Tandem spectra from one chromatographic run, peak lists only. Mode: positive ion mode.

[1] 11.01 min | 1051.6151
mz <- c(81.0678, 195.1371, 453.0209, 509.0914, 515.2488, 639.2267, 640.2408, 728.0117, 827.4229, 924.6752, 980.5667, 1049.5923, 1049.7161, 1051.6198)
int <- c(62, 78, 94, 50, 50, 56, 78, 51, 53, 60, 51, 345, 50, 1000)

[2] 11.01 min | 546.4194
mz <- c(99.0462, 152.0754, 199.1622, 219.1043, 223.1274, 231.0526, 231.1153, 233.1131, 234.1196, 235.1406, 283.2604, 284.2614, 337.1002, 488.3984)
int <- c(75, 60, 112, 107, 71, 62, 61, 1000, 121, 65, 80, 118, 301, 68)

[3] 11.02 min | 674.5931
mz <- c(211.0918, 233.1131, 307.2613, 308.2689, 309.2697, 323.2538, 337.1036, 361.1920, 365.1357, 366.1432, 401.2346, 417.3257, 608.4919, 671.5352)
int <- c(102, 90, 573, 230, 134, 182, 288, 75, 1000, 80, 85, 109, 102, 85)

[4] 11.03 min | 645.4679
mz <- c(163.0769, 177.0558, 213.0731, 233.0768, 283.2590, 333.1658, 337.1030, 363.2616, 364.2670, 385.2307, 386.2458, 535.3393, 643.4398, 645.4708)
int <- c(80, 89, 102, 178, 112, 339, 80, 646, 88, 105, 78, 109, 140, 1000)

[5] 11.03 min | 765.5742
mz <- c(135.1176, 183.1074, 246.0973, 271.2671, 307.2624, 308.2635, 337.1055, 365.1362, 455.3190, 597.4464, 761.5480, 762.5565, 763.5792, 765.5704)
int <- c(216, 102, 101, 99, 787, 151, 339, 108, 125, 104, 106, 128, 280, 1000)

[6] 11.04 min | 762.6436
mz <- c(283.2630, 307.2607, 308.2619, 323.2591, 324.2468, 337.1118, 445.1916, 445.2291, 451.2537, 743.5941, 758.5721, 759.5648, 760.5464, 760.5889)
int <- c(106, 1000, 272, 487, 122, 151, 107, 254, 103, 103, 164, 164, 121, 132)

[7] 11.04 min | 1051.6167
mz <- c(109.0632, 321.2310, 326.8723, 411.0065, 509.0988, 682.8005, 683.4565, 696.2803, 764.5566, 827.4001, 880.0073, 1047.6228, 1049.6136, 1051.6184)
int <- c(67, 75, 85, 59, 58, 61, 74, 65, 65, 65, 69, 57, 302, 1000)

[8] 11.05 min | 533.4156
mz <- c(90.9615, 99.0430, 107.0857, 119.0831, 124.0914, 149.0556, 180.0740, 226.9532, 265.2649, 317.8937, 337.1028, 465.4236, 531.4005, 533.4166)
int <- c(61, 63, 106, 69, 50, 58, 60, 52, 63, 53, 64, 53, 71, 1000)

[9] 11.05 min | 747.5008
mz <- c(251.0963, 263.2563, 269.0984, 270.1053, 311.2950, 312.2929, 353.3413, 465.3257, 546.5043, 678.6101, 687.4897, 744.5312, 745.5416, 747.5020)
int <- c(135, 118, 148, 177, 222, 157, 116, 122, 117, 209, 128, 485, 689, 1000)

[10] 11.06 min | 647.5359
mz <- c(333.1659, 337.1031, 338.1052, 363.2642, 364.2661, 645.4695, 647.5338)
int <- c(36, 1000, 45, 186, 46, 140, 79)

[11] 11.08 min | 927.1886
mz <- c(99.0813, 117.0902, 175.1337, 186.1190, 226.9505, 233.1730, 251.1818, 291.2155, 349.2604, 541.3937, 679.4628, 790.5809, 925.6531, 927.1927)
int <- c(672, 375, 1000, 547, 348, 972, 404, 498, 783, 331, 410, 445, 357, 774)

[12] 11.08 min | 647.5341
mz <- c(333.1665, 337.1039, 363.2642, 364.2681, 645.4634, 647.5351)
int <- c(58, 1000, 112, 37, 249, 51)

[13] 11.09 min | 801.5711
mz <- c(117.0916, 133.0821, 157.1211, 175.1308, 233.1738, 291.2168, 323.2540, 337.1023, 483.3503, 737.4987, 797.5718, 797.6430, 798.6548, 799.5605)
int <- c(325, 262, 274, 440, 1000, 342, 324, 523, 218, 250, 214, 335, 287, 289)

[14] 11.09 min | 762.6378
mz <- c(215.1736, 221.1263, 271.2463, 279.2248, 307.2606, 308.2627, 323.2573, 323.2879, 324.2563, 337.1007, 477.2913, 759.5750, 760.5369, 762.6484)
int <- c(116, 126, 124, 125, 1000, 215, 471, 218, 192, 168, 115, 162, 230, 117)

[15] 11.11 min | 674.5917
mz <- c(149.0563, 177.1108, 307.2629, 308.2648, 309.2733, 323.2605, 324.2575, 337.1039, 363.2734, 365.1364, 392.2474, 671.4858, 671.5475, 672.4759)
int <- c(95, 135, 1000, 196, 102, 255, 143, 315, 113, 654, 116, 100, 101, 117)

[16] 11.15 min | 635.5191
mz <- c(95.0703, 117.0909, 135.1191, 255.1699, 321.1967, 322.2514, 325.1931, 337.1044, 353.2347, 472.3046, 633.4616, 633.5117, 633.9119, 635.5182)
int <- c(57, 60, 63, 64, 87, 57, 117, 65, 56, 58, 259, 335, 61, 1000)

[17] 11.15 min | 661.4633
mz <- c(225.0755, 227.1990, 311.2925, 312.2923, 349.1974, 361.2066, 403.2425, 409.2654, 549.3458, 593.4556, 601.4354, 658.5045, 659.4775, 661.4645)
int <- c(179, 768, 355, 106, 88, 94, 134, 80, 163, 116, 93, 218, 302, 1000)

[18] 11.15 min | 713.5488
mz <- c(149.1272, 227.2002, 228.2028, 323.2594, 645.4499, 646.4360, 646.5443, 647.4595, 709.5972, 710.6073, 711.5170, 711.5550, 711.5975, 713.5524)
int <- c(109, 145, 122, 499, 173, 122, 182, 102, 177, 200, 123, 161, 172, 1000)

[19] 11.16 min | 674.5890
mz <- c(307.2620, 308.2622, 309.2790, 323.2579, 337.0994, 359.1575, 365.1343, 365.1892, 387.2170, 390.2266, 391.2390, 671.4765, 671.5320, 672.4732)
int <- c(811, 188, 139, 529, 330, 99, 1000, 143, 105, 145, 151, 133, 176, 108)

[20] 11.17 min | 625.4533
mz <- c(117.0916, 157.1234, 175.1327, 186.1235, 233.1727, 291.2149, 389.2519, 409.2679, 438.2810, 447.2928, 505.3329, 563.3744, 621.4146, 623.4675)
int <- c(655, 364, 793, 505, 509, 444, 669, 323, 341, 1000, 821, 812, 582, 538)

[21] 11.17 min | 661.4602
mz <- c(189.1256, 225.0759, 227.1975, 311.2918, 341.2131, 389.2608, 403.2454, 549.3502, 593.4586, 601.4462, 602.4498, 658.5018, 659.4885, 661.4623)
int <- c(53, 142, 522, 321, 51, 51, 129, 49, 63, 142, 48, 99, 240, 1000)

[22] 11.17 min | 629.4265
mz <- c(117.0917, 215.1420, 233.1705, 307.2590, 323.2556, 389.2495, 447.2907, 448.2893, 505.3375, 563.3791, 564.3801, 621.4210, 627.4556, 629.4249)
int <- c(464, 301, 257, 648, 332, 926, 888, 267, 457, 437, 272, 531, 455, 1000)

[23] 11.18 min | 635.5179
mz <- c(151.0379, 167.0448, 205.1176, 226.9491, 238.1019, 261.1432, 281.3082, 337.1021, 349.1828, 351.2260, 411.3545, 632.4825, 633.5170, 635.5116)
int <- c(65, 60, 62, 67, 62, 55, 60, 71, 55, 73, 89, 131, 375, 1000)

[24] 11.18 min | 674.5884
mz <- c(97.1026, 139.1134, 163.0807, 277.1364, 307.2604, 308.2678, 309.2777, 323.2565, 324.2583, 337.1069, 363.2622, 365.1333, 391.2476, 671.5570)
int <- c(77, 79, 100, 106, 1000, 143, 146, 556, 84, 321, 132, 799, 77, 106)

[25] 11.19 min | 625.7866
mz <- c(117.0900, 175.1312, 186.1247, 197.1147, 233.1740, 291.2144, 313.1980, 389.2517, 447.2916, 448.2962, 505.3345, 563.3704, 621.4159, 623.4636)
int <- c(993, 861, 355, 363, 1000, 436, 443, 955, 924, 375, 702, 779, 766, 397)

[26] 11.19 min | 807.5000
mz <- c(307.2609, 323.2621, 337.1045, 338.1050, 381.2598, 493.3831, 494.3881, 495.3929, 748.5666)
int <- c(39, 52, 301, 123, 86, 1000, 394, 48, 35)

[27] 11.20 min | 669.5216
mz <- c(216.9181, 226.9497, 227.2015, 323.2558, 325.2121, 327.2263, 337.1049, 343.2176, 385.2346, 387.2521, 666.5580, 667.5059, 667.5581, 669.5256)
int <- c(52, 94, 102, 189, 81, 69, 65, 51, 69, 160, 200, 54, 73, 1000)

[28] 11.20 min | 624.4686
mz <- c(115.0754, 117.0905, 157.1205, 175.1322, 186.1218, 233.1744, 389.2500, 390.2560, 447.2921, 467.3054, 505.3293, 563.3713, 621.4138, 622.4197)
int <- c(233, 485, 439, 473, 281, 545, 782, 228, 1000, 204, 468, 708, 542, 398)

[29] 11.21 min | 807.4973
mz <- c(307.2660, 323.2578, 337.1020, 338.1076, 381.2531, 493.3818, 494.3873, 495.3844, 748.5656)
int <- c(31, 39, 391, 91, 46, 1000, 238, 49, 39)

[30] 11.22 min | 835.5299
mz <- c(133.0721, 226.9491, 290.7260, 302.2086, 346.1616, 365.1331, 366.1352, 493.3806, 494.3858, 495.3943, 831.6929, 832.6185, 832.6817, 833.6884)
int <- c(47, 58, 47, 43, 81, 741, 178, 1000, 258, 79, 59, 84, 46, 89)

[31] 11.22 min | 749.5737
mz <- c(227.2007, 228.2071, 279.1573, 283.2629, 311.2921, 312.2953, 320.1448, 554.3963, 688.5151, 746.5973, 747.4796, 747.5419, 747.6098, 749.5733)
int <- c(1000, 225, 104, 172, 619, 197, 256, 107, 133, 221, 170, 408, 238, 809)

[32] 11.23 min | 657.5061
mz <- c(179.0664, 207.0654, 225.0747, 226.0770, 243.0846, 249.1092, 311.2932, 312.2889, 337.1035, 345.1998, 403.2495, 546.3738, 601.4432, 655.5088)
int <- c(122, 121, 1000, 151, 155, 161, 248, 63, 63, 140, 82, 133, 112, 197)

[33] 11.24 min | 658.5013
mz <- c(179.0691, 225.0720, 226.0816, 243.0819, 249.1051, 311.2941, 345.2042, 346.2012, 385.2354, 549.3267, 601.4365, 655.5066, 656.5038, 658.4993)
int <- c(118, 1000, 216, 172, 100, 531, 124, 123, 105, 137, 241, 291, 115, 655)

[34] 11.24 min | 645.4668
mz <- c(95.0875, 121.1020, 137.1290, 161.1347, 283.2537, 319.1865, 333.1635, 335.1812, 337.0996, 339.3270, 363.2649, 387.2506, 643.4847, 645.4632)
int <- c(94, 139, 95, 92, 213, 170, 130, 160, 166, 179, 327, 103, 119, 1000)

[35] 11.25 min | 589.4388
mz <- c(152.9956, 177.0241, 180.9864, 198.9939, 249.1590, 275.1754, 303.1943, 331.2171, 337.1017, 395.3629, 587.4259, 587.4665, 587.5513, 589.4390)
int <- c(91, 88, 206, 128, 101, 89, 89, 153, 130, 102, 281, 208, 309, 1000)

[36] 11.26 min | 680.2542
mz <- c(337.1028, 338.1077, 365.1348, 366.1355, 367.1408, 677.5347, 678.5299)
int <- c(423, 84, 1000, 182, 32, 50, 32)

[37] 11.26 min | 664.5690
mz <- c(225.0713, 227.2004, 228.2017, 271.2223, 298.2702, 311.2896, 312.2935, 325.2005, 343.2168, 365.1349, 599.4574, 661.4601, 662.4639, 664.5784)
int <- c(145, 1000, 90, 64, 66, 140, 106, 70, 77, 98, 111, 264, 171, 119)

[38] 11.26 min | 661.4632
mz <- c(109.0633, 225.0714, 226.0694, 227.2000, 228.2098, 243.0861, 249.1079, 311.2955, 312.2995, 489.3148, 547.3796, 658.4998, 659.4819, 661.4592)
int <- c(119, 165, 111, 829, 112, 146, 120, 350, 125, 170, 111, 545, 532, 1000)

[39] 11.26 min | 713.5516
mz <- c(227.1985, 228.2019, 262.2560, 283.2619, 323.2591, 324.2572, 405.3300, 475.4180, 646.5316, 709.5925, 710.6030, 711.4641, 711.5156, 713.5531)
int <- c(93, 94, 83, 78, 189, 69, 60, 69, 76, 72, 222, 68, 63, 1000)

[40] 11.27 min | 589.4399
mz <- c(133.1073, 180.9731, 193.1222, 196.1049, 198.9980, 240.1809, 252.1997, 275.1156, 277.1438, 277.1758, 365.1355, 587.4194, 587.5505, 589.4400)
int <- c(60, 54, 61, 67, 55, 62, 66, 63, 95, 87, 74, 328, 106, 1000)

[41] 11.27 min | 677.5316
mz <- c(307.2610, 337.1030, 338.1058, 365.1338, 366.1389, 677.5269)
int <- c(68, 475, 65, 1000, 166, 90)

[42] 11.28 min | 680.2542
mz <- c(337.1036, 338.1061, 365.1349, 366.1376, 367.1394)
int <- c(409, 96, 1000, 218, 38)

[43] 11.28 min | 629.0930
mz <- c(175.1301, 233.1715, 307.2622, 323.2545, 389.2501, 438.2865, 447.2876, 448.2896, 505.3357, 563.3724, 621.4090, 625.4920, 626.5007, 629.0951)
int <- c(236, 197, 234, 160, 218, 140, 399, 151, 296, 163, 360, 211, 277, 1000)

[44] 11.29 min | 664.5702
mz <- c(133.1024, 225.0736, 226.9529, 227.1983, 228.2006, 311.2977, 312.3010, 343.2216, 365.1347, 383.2145, 599.4546, 661.4669, 662.4586, 664.5770)
int <- c(79, 155, 55, 1000, 58, 46, 62, 57, 139, 47, 137, 134, 137, 90)

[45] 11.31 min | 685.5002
mz <- c(185.0852, 193.9966, 249.1145, 277.2065, 337.1243, 341.2569, 366.1380, 367.1506, 401.2298, 402.2308, 664.6132, 683.4800, 683.5490, 685.4955)
int <- c(75, 73, 80, 75, 83, 75, 156, 84, 951, 409, 100, 133, 81, 1000)

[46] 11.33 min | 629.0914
mz <- c(117.0916, 175.1305, 233.1742, 323.2575, 389.2478, 409.2658, 447.2920, 505.3305, 563.3795, 564.3809, 621.4237, 625.4963, 626.5004, 629.0889)
int <- c(327, 191, 246, 285, 271, 259, 387, 148, 296, 186, 196, 193, 383, 1000)

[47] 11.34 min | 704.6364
mz <- c(158.9627, 205.1615, 226.9512, 227.1981, 241.2136, 311.2921, 312.2988, 365.1332, 366.1371, 702.5223)
int <- c(42, 35, 42, 204, 35, 362, 37, 1000, 110, 32)

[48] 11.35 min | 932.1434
mz <- c(117.0897, 157.1194, 175.1306, 302.2052, 389.2513, 447.2939, 563.3773, 621.4255, 737.5093, 853.5825, 929.1650, 929.6678, 930.1666, 932.1487)
int <- c(243, 224, 346, 180, 239, 216, 175, 213, 203, 204, 609, 804, 683, 1000)

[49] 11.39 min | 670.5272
mz <- c(167.1052, 177.0922, 309.2766, 323.2565, 337.2357, 365.1288, 366.1426, 383.2086, 409.7604, 599.4620, 600.4572, 602.5027, 668.5925, 670.5317)
int <- c(124, 127, 135, 319, 133, 171, 118, 122, 109, 276, 128, 136, 124, 1000)

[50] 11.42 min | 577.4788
mz <- c(113.1251, 133.0838, 227.1990, 228.2031, 235.1378, 319.2208, 320.2267, 321.2361, 322.2399, 337.1038, 365.1347, 575.3889, 575.4636, 577.4789)
int <- c(57, 65, 761, 139, 65, 205, 103, 258, 59, 195, 198, 57, 618, 1000)

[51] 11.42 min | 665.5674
mz <- c(125.0584, 227.2008, 228.2028, 231.1581, 325.1947, 327.2214, 343.2173, 365.1345, 383.2138, 598.4455, 599.4597, 600.4644, 662.4896, 665.5663)
int <- c(81, 1000, 167, 76, 94, 103, 266, 214, 102, 68, 526, 241, 67, 402)

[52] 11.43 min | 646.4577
mz <- c(115.0786, 175.1270, 281.2442, 337.1030, 369.2540, 387.2316, 389.2542, 445.2833, 447.2839, 505.3396, 619.3995, 621.4218, 622.4268, 643.4810)
int <- c(143, 157, 131, 1000, 127, 135, 145, 126, 301, 157, 153, 179, 141, 215)

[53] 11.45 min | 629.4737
mz <- c(209.1121, 307.2624, 315.1582, 317.1717, 318.1774, 319.1882, 323.2577, 343.2170, 563.3857, 621.4070, 626.4982, 627.4607, 627.5031, 629.4698)
int <- c(107, 114, 110, 1000, 158, 114, 69, 60, 72, 67, 368, 145, 110, 301)

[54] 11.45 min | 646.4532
mz <- c(116.0818, 149.0591, 157.1250, 233.1742, 337.1034, 339.3204, 364.2695, 447.2990, 503.3188, 505.3293, 545.3702, 563.3798, 619.4186, 621.4147)
int <- c(114, 108, 137, 314, 1000, 212, 123, 158, 112, 133, 114, 110, 108, 152)

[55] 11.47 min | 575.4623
mz <- c(137.0934, 227.1987, 228.2108, 261.1109, 319.2236, 320.2252, 321.2384, 337.1023, 351.1781, 365.1363, 463.3042, 517.3614, 573.4418, 575.4626)
int <- c(35, 542, 80, 57, 653, 176, 125, 118, 84, 96, 113, 36, 36, 1000)

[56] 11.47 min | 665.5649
mz <- c(204.1357, 216.9188, 227.1987, 276.1290, 294.1361, 325.1944, 341.2081, 343.2231, 597.4464, 598.4521, 599.4550, 600.4646, 663.4948, 665.5690)
int <- c(195, 89, 1000, 113, 137, 111, 122, 207, 274, 116, 363, 120, 100, 559)

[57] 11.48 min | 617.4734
mz <- c(102.0726, 133.0861, 221.1092, 227.2009, 303.1578, 307.1888, 311.2892, 319.1878, 330.1994, 396.3679, 614.4762, 615.4658, 615.5798, 617.4713)
int <- c(57, 63, 57, 1000, 68, 164, 88, 266, 59, 47, 75, 62, 47, 131)

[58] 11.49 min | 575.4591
mz <- c(227.1989, 228.2050, 261.1104, 319.2244, 321.2430, 337.1072, 351.1704, 365.1331, 443.3446, 463.3027, 464.3047, 573.3938, 573.4294, 575.4571)
int <- c(1000, 129, 83, 514, 118, 141, 68, 141, 58, 131, 75, 77, 79, 665)

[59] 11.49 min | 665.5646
mz <- c(195.0973, 204.1389, 226.9485, 227.2003, 228.2050, 276.1208, 312.2882, 325.1956, 343.2119, 365.1338, 597.4485, 599.4645, 663.4894, 665.5728)
int <- c(105, 138, 168, 567, 224, 193, 148, 136, 114, 231, 177, 242, 128, 1000)

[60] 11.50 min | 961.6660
mz <- c(117.0908, 233.1724, 273.1867, 389.2498, 447.2782, 563.3741, 621.4164, 679.4665, 738.5111, 796.5499, 958.6631, 959.6534, 960.1467, 961.6625)
int <- c(466, 489, 332, 307, 354, 426, 308, 340, 295, 318, 394, 455, 426, 1000)

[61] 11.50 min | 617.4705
mz <- c(149.1330, 209.1117, 227.2002, 228.1999, 229.9034, 307.1963, 310.3167, 311.2960, 312.2861, 319.1868, 365.1276, 395.3665, 573.3727, 615.4950)
int <- c(101, 148, 1000, 160, 101, 215, 117, 284, 141, 394, 116, 126, 101, 140)

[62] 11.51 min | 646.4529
mz <- c(115.0736, 117.0912, 157.1233, 175.1316, 186.1224, 233.1738, 337.1013, 380.2419, 389.2484, 438.2922, 447.2887, 505.3307, 563.3790, 621.4135)
int <- c(243, 591, 306, 459, 342, 462, 1000, 327, 425, 280, 362, 438, 301, 338)

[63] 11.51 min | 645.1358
mz <- c(117.0914, 175.1319, 215.1601, 233.1750, 273.1863, 291.2161, 371.2398, 389.2495, 409.2650, 438.2839, 447.2884, 505.3301, 621.4175, 643.4845)
int <- c(558, 835, 233, 447, 276, 391, 261, 416, 354, 321, 731, 583, 1000, 384)

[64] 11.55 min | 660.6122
mz <- c(227.1989, 269.2430, 290.2724, 311.2910, 312.2923, 313.3005, 343.2263, 345.2050, 347.2231, 398.3807, 497.3867, 599.4531, 657.5046, 658.5262)
int <- c(617, 166, 106, 1000, 414, 161, 193, 126, 141, 113, 149, 147, 130, 196)

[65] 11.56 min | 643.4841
mz <- c(115.0763, 117.0902, 157.1230, 175.1312, 186.1223, 233.1732, 244.1675, 389.2496, 409.2676, 447.2935, 467.3131, 505.3366, 563.3742, 621.4157)
int <- c(294, 496, 368, 857, 354, 692, 333, 1000, 316, 745, 244, 397, 523, 422)

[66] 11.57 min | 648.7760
mz <- c(117.0907, 186.1245, 337.1027, 338.1070, 389.2512, 447.2924, 563.3759, 621.4164, 648.7714)
int <- c(33, 33, 1000, 114, 36, 47, 32, 32, 55)

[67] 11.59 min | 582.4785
mz <- c(95.0861, 135.1201, 151.0722, 153.1252, 221.2242, 263.9517, 323.2537, 337.1016, 411.3579, 412.3672, 474.3274, 513.4227, 580.6736, 582.4769)
int <- c(112, 186, 145, 109, 105, 121, 208, 156, 559, 258, 183, 218, 118, 1000)

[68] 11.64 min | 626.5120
mz <- c(109.1031, 133.1006, 151.1142, 153.0923, 158.9670, 167.1059, 183.1019, 195.1015, 235.1672, 278.1824, 295.1892, 317.1707, 343.2181, 558.4843)
int <- c(76, 84, 75, 100, 68, 144, 265, 155, 134, 71, 137, 1000, 166, 67)

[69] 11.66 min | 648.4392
mz <- c(117.0891, 175.1342, 233.1723, 291.2169, 337.1042, 338.1068, 371.2429, 389.2497, 438.7841, 447.2918, 505.3317, 563.3765, 621.4193, 648.4382)
int <- c(70, 59, 45, 31, 1000, 143, 31, 90, 36, 59, 66, 73, 79, 208)

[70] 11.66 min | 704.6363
mz <- c(226.9520, 311.2929, 312.2990, 365.1339, 366.1333, 419.2382, 645.3710, 648.0997, 648.7746, 701.5047, 701.5605, 702.4952)
int <- c(62, 264, 56, 1000, 133, 32, 42, 44, 40, 44, 41, 33)

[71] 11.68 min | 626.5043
mz <- c(165.0923, 167.1064, 183.1010, 195.0960, 259.1704, 277.1833, 295.1917, 317.1717, 318.1730, 343.2234, 623.4601, 623.5138, 624.5335, 626.5035)
int <- c(112, 209, 355, 161, 126, 114, 94, 1000, 162, 125, 144, 88, 116, 394)

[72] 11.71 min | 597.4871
mz <- c(127.1515, 133.0813, 158.9629, 177.1181, 199.1421, 239.9864, 259.0979, 273.1093, 315.2856, 343.2297, 411.3624, 412.3654, 595.3870, 595.4971)
int <- c(114, 81, 121, 61, 73, 73, 61, 81, 69, 116, 1000, 324, 62, 91)

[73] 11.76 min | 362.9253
mz <- c(90.9761, 93.0709, 105.0335, 106.0392, 142.0742, 158.9621, 163.0747, 163.1186, 164.0805, 207.0192, 243.0951, 261.0902, 281.1386, 313.1951)
int <- c(75, 33, 697, 71, 43, 77, 1000, 41, 180, 34, 196, 57, 46, 43)

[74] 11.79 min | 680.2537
mz <- c(337.1029, 338.1054, 365.1353, 366.1360, 367.1419)
int <- c(389, 77, 1000, 208, 37)

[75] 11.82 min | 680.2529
mz <- c(337.1034, 338.1063, 365.1342, 366.1383)
int <- c(491, 140, 1000, 263)

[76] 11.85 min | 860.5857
mz <- c(233.1744, 245.2300, 293.2169, 438.2857, 547.4034, 549.4235, 621.4285, 680.6150, 681.6168, 792.6005, 793.6016, 794.6253, 858.5931, 858.7003)
int <- c(86, 91, 69, 82, 73, 59, 84, 188, 65, 1000, 361, 105, 63, 84)

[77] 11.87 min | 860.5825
mz <- c(117.0904, 337.1030, 549.4372, 563.3681, 601.9390, 662.6093, 681.6161, 728.4718, 792.5919, 793.6013, 794.5947, 814.5777, 857.6513, 857.6867)
int <- c(51, 54, 73, 60, 52, 77, 64, 46, 1000, 284, 128, 62, 54, 53)

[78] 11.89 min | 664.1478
mz <- c(115.0743, 117.0910, 175.1324, 233.1779, 311.2931, 345.2463, 363.2570, 365.1378, 389.2481, 409.2726, 447.2912, 505.3272, 563.3765, 661.4835)
int <- c(565, 386, 508, 464, 661, 464, 473, 692, 1000, 603, 534, 609, 877, 417)

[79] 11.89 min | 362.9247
mz <- c(90.9673, 105.0046, 105.0343, 106.0357, 163.0735, 164.0802, 165.0827, 191.8999, 243.0987, 244.0911, 261.1061, 318.1366, 335.1721, 361.1852)
int <- c(52, 39, 517, 57, 1000, 144, 51, 45, 133, 49, 44, 44, 52, 89)

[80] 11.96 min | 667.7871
mz <- c(117.0936, 175.1277, 233.1770, 244.1663, 313.2023, 380.2406, 409.2659, 438.2835, 447.2870, 505.3293, 564.3766, 621.4138, 665.5721, 667.7877)
int <- c(159, 163, 194, 147, 148, 173, 153, 173, 271, 224, 183, 316, 1000, 473)

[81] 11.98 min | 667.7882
mz <- c(117.0900, 157.1201, 175.1319, 233.1751, 273.1885, 365.1342, 389.2475, 390.2492, 447.2903, 505.3376, 563.3785, 621.4208, 665.5653, 667.7853)
int <- c(526, 246, 254, 382, 278, 423, 472, 333, 392, 373, 256, 697, 860, 1000)

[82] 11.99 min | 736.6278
mz <- c(108.0878, 141.0941, 199.1519, 226.9510, 243.1673, 255.2310, 256.2343, 291.1559, 296.2295, 339.3241, 365.1339, 733.6169, 734.4955, 734.6237)
int <- c(88, 69, 68, 68, 79, 1000, 246, 75, 67, 69, 85, 177, 68, 87)

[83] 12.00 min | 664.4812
mz <- c(117.0904, 157.1192, 175.1332, 233.1750, 291.2149, 311.2981, 325.1973, 331.2190, 389.2525, 409.2715, 447.2953, 505.3297, 563.3761, 621.4138)
int <- c(759, 385, 1000, 752, 657, 305, 422, 500, 677, 315, 837, 522, 794, 530)

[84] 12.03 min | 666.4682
mz <- c(117.0905, 157.1193, 175.1320, 215.1442, 233.1750, 291.2144, 331.2065, 389.2517, 447.2912, 487.3208, 505.3328, 561.3574, 563.3738, 621.4229)
int <- c(534, 361, 696, 341, 299, 379, 215, 657, 1000, 215, 806, 222, 498, 566)

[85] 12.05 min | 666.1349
mz <- c(117.0913, 157.1204, 175.1332, 186.1242, 215.1496, 233.1750, 244.1592, 273.1877, 409.2638, 447.2900, 505.3343, 563.3760, 564.3781, 621.4146)
int <- c(538, 370, 979, 558, 388, 976, 343, 419, 686, 872, 1000, 671, 447, 630)

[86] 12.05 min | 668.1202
mz <- c(115.0731, 175.1319, 233.1727, 302.2032, 389.2556, 409.2615, 438.2870, 447.2910, 505.3286, 563.3719, 621.4172, 665.5663, 666.5672, 668.1149)
int <- c(340, 514, 304, 281, 413, 337, 436, 841, 749, 539, 442, 881, 542, 1000)

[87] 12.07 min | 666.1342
mz <- c(117.0901, 175.1313, 186.1230, 233.1726, 291.2145, 313.1962, 389.2484, 438.2862, 447.2919, 448.2921, 467.3098, 505.3316, 563.3783, 621.4166)
int <- c(678, 624, 362, 522, 540, 317, 704, 326, 751, 276, 500, 1000, 551, 824)

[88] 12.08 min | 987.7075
mz <- c(117.0910, 157.1203, 175.1303, 215.1465, 233.1731, 244.1636, 270.7052, 273.1870, 447.2924, 853.5812, 984.7193, 985.2239, 985.7367, 987.7130)
int <- c(267, 194, 169, 165, 216, 285, 178, 195, 152, 165, 222, 350, 279, 1000)

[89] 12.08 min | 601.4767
mz <- c(215.1746, 226.9462, 230.9828, 255.2269, 261.1462, 262.1470, 269.2500, 296.3339, 337.0984, 343.1869, 365.1306, 409.3735, 599.4583, 601.4825)
int <- c(64, 98, 63, 78, 1000, 262, 71, 68, 83, 69, 237, 66, 98, 365)

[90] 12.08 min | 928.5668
mz <- c(157.1167, 187.1503, 253.1973, 319.1912, 355.0674, 356.0673, 371.0969, 792.5256, 792.5931, 793.5971, 794.5887, 925.6855, 926.6608, 926.7412)
int <- c(89, 130, 85, 153, 89, 125, 134, 100, 1000, 482, 124, 162, 129, 122)

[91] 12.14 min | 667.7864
mz <- c(117.0906, 175.1321, 186.1225, 233.1746, 389.2510, 409.2657, 438.2865, 447.2880, 467.3051, 505.3339, 563.3718, 621.4183, 665.5660, 667.7845)
int <- c(250, 258, 209, 183, 418, 207, 195, 332, 220, 387, 276, 295, 295, 1000)

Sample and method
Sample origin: Homo sapiens
Instrument: maXis
Study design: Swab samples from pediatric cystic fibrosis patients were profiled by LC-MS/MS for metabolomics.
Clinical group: pediatric cystic fibrosis
Method: maXis LC-MS/MS
Title: Pediatric CF samples
